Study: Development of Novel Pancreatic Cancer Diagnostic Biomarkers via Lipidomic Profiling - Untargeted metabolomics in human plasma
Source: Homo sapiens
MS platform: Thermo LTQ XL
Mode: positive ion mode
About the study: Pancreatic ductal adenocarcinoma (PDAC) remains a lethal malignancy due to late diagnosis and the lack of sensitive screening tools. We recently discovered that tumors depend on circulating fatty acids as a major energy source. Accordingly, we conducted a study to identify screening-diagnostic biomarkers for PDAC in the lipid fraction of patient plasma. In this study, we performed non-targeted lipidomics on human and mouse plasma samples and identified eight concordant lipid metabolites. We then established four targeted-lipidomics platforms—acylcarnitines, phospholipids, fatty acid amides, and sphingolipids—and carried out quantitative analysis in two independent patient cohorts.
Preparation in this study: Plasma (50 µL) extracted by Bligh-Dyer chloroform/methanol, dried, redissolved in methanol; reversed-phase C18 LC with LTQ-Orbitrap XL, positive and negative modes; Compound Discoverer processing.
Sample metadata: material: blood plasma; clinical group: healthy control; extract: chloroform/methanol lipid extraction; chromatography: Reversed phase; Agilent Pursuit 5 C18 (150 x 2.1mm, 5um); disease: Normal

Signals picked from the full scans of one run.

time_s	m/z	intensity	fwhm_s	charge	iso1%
561	463.446	2.0e6	12	1	27
563	369.350	2.3e5	6	-	-
565	536.573	1.8e5	3	-	-
570	260.192	2.5e5	46	-	-
570	104.114	1.7e5	26	-	-
574	259.281	2.6e5	17	-	-
574	391.282	2.2e5	15	-	-
581	115.014	2.8e5	22	-	-
581	100.998	2.3e5	12	-	-
581	157.066	2.3e5	11	-	-
583	801.682	2.9e5	11	-	-
586	171.098	1.9e5	12	-	-
599	115.014	2.6e5	4	-	-
604	270.314	3.8e6	21	1	19
604	258.278	2.3e6	36	1	17
604	536.574	1.2e6	14	1	40
613	494.527	3.9e5	8	-	-
616	286.309	1.4e7	21	1	20
629	815.696	3.7e5	12	1	55
637	157.061	2.3e5	6	-	-
641	135.101	3.6e5	218	-	-
643	650.642	2.7e5	8	-	-
647	259.281	3.4e5	84	-	-
647	672.624	2.9e5	9	-	-
679	157.081	5.9e5	19	-	-
681	157.061	2.9e5	49	-	-
692	195.035	2.4e5	11	-	-
703	157.081	6.5e5	34	-	-
703	195.035	2.4e5	14	-	-
703	90.976	2.3e5	6	-	-
720	522.558	7.1e5	12	-	-
721	544.540	3.9e5	10	-	-
728	195.035	2.4e5	30	-	-
736	90.976	2.4e5	10	-	-
747	260.192	2.1e5	8	-	-
760	367.334	8.6e5	15	1	29
760	369.350	3.2e5	22	-	-
766	195.035	2.4e5	21	-	-
789	195.035	2.1e5	4	-	-
830	536.435	3.6e5	16	-	-
839	135.101	2.2e5	4	-	-
844	260.192	2.2e5	5	-	-
847	135.101	2.8e5	13	-	-
848	410.470	2.7e5	9	-	-
851	195.035	2.3e5	4	-	-
857	533.524	1.8e6	14	1	30
859	550.589	4.9e5	15	-	-
859	135.101	2.5e5	4	-	-
862	572.571	2.9e5	9	-	-
871	282.174	2.2e5	29	-	-
871	209.051	7.9e5	491	-	-
871	260.192	2.3e5	11	-	-
872	353.265	3.2e5	154	-	-
941	260.192	2.0e5	12	-	-
942	353.264	2.2e5	37	-	-
971	282.174	2.1e5	13	-	-
984	353.264	2.3e5	48	-	-
984	282.174	2.1e5	3	-	-
1004	309.202	1.9e5	5	-	-
1006	282.174	1.9e5	7	-	-
1016	143.045	8.8e5	411	-	-
1019	185.092	1.3e6	409	-	-
1019	282.174	2.1e5	10	-	-
1021	115.014	4.1e5	409	-	-
1024	157.061	3.7e5	321	-	-
1029	438.501	4.5e5	25	-	-
1029	100.998	3.4e5	316	-	-
1038	195.035	5.5e5	22	-	-
1056	83.046	4.5e6	15	-	-
1056	226.950	4.0e6	15	-	-
1056	158.963	3.3e6	15	-	-
1056	90.976	3.0e6	16	-	-
1056	294.937	8.7e5	15	-	-
1056	362.924	7.0e5	16	-	-
1059	281.171	1.8e6	427	-	-
1059	157.082	1.2e6	189	-	-
1063	220.933	5.0e5	4	-	-
1068	274.974	1.4e6	6	-	-
1069	205.074	1.8e7	7	1	7
1069	145.016	1.5e7	7	-	-
1069	189.096	1.0e7	6	1	12
1069	191.022	3.0e6	7	-	-
1069	129.039	2.0e6	6	-	-
1069	161.065	1.8e6	5	-	-
1069	177.037	1.6e6	6	-	-
1069	163.027	8.9e5	3	-	-
1069	177.006	8.8e5	9	-	-
1075	152.946	4.4e5	11	-	-
1075	221.046	4.4e5	6	-	-
1082	121.121	3.3e7	40	-	-
1087	121.121	3.3e7	3	-	-
1088	185.116	3.0e5	6	-	-
1093	121.121	4.0e7	6	-	-
1093	103.111	2.0e7	48	-	-
1093	199.168	3.8e5	11	-	-
1093	195.035	3.7e5	85	-	-
1098	121.121	3.6e7	17	-	-
1099	115.036	3.4e5	5	-	-
1102	177.006	3.3e5	13	-	-
1104	199.168	3.6e5	15	-	-
